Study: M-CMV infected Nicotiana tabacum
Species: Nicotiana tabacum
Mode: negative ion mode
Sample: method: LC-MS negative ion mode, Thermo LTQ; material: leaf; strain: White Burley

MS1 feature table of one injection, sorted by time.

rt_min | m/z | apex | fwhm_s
2.15 | 271.0 | 1.2e3 | 3
2.16 | 532.4 | 3.9e3 | 2
2.16 | 188.1 | 3.8e3 | 2
2.16 | 529.2 | 3.7e3 | 2
2.16 | 272.1 | 2.1e3 | 2
2.16 | 265.3 | 2.0e3 | 2
2.16 | 230.1 | 1.6e3 | 3
2.16 | 308.0 | 1.4e3 | 4
2.16 | 356.2 | 1.1e3 | 3
2.16 | 451.0 | 1.1e3 | 6
2.16 | 262.1 | 1.0e3 | 4
2.16 | 664.5 | 4.2e3 | 2
2.16 | 292.0 | 3.4e3 | 2
2.16 | 455.3 | 2.9e3 | 2
2.16 | 938.4 | 2.7e3 | 1
2.16 | 259.1 | 1.9e3 | 5
2.16 | 517.0 | 1.8e3 | 2
2.16 | 266.2 | 1.3e3 | 4
2.16 | 514.4 | 1.2e3 | 1
2.16 | 497.5 | 1.0e3 | 3
2.16 | 428.2 | 1.0e3 | 5
2.17 | 624.2 | 9.5e3 | 2
2.17 | 647.5 | 6.3e3 | 2
2.17 | 253.3 | 4.5e3 | 2
2.17 | 857.7 | 3.1e3 | 1
2.17 | 438.4 | 2.9e3 | 3
2.17 | 248.1 | 2.7e3 | 4
2.17 | 509.2 | 1.5e3 | 2
2.17 | 331.2 | 1.1e3 | 4
2.18 | 319.2 | 2.8e3 | 3
2.18 | 434.2 | 2.7e3 | 1
2.18 | 321.3 | 2.0e3 | 2
2.18 | 615.3 | 1.9e3 | 2
2.18 | 220.1 | 1.4e3 | 2
2.18 | 270.1 | 1.2e3 | 4
2.19 | 411.3 | 6.6e3 | 2
2.19 | 301.9 | 3.6e3 | 2
2.19 | 258.2 | 2.8e3 | 3
2.19 | 638.4 | 2.7e3 | 2
2.19 | 329.3 | 2.2e3 | 3
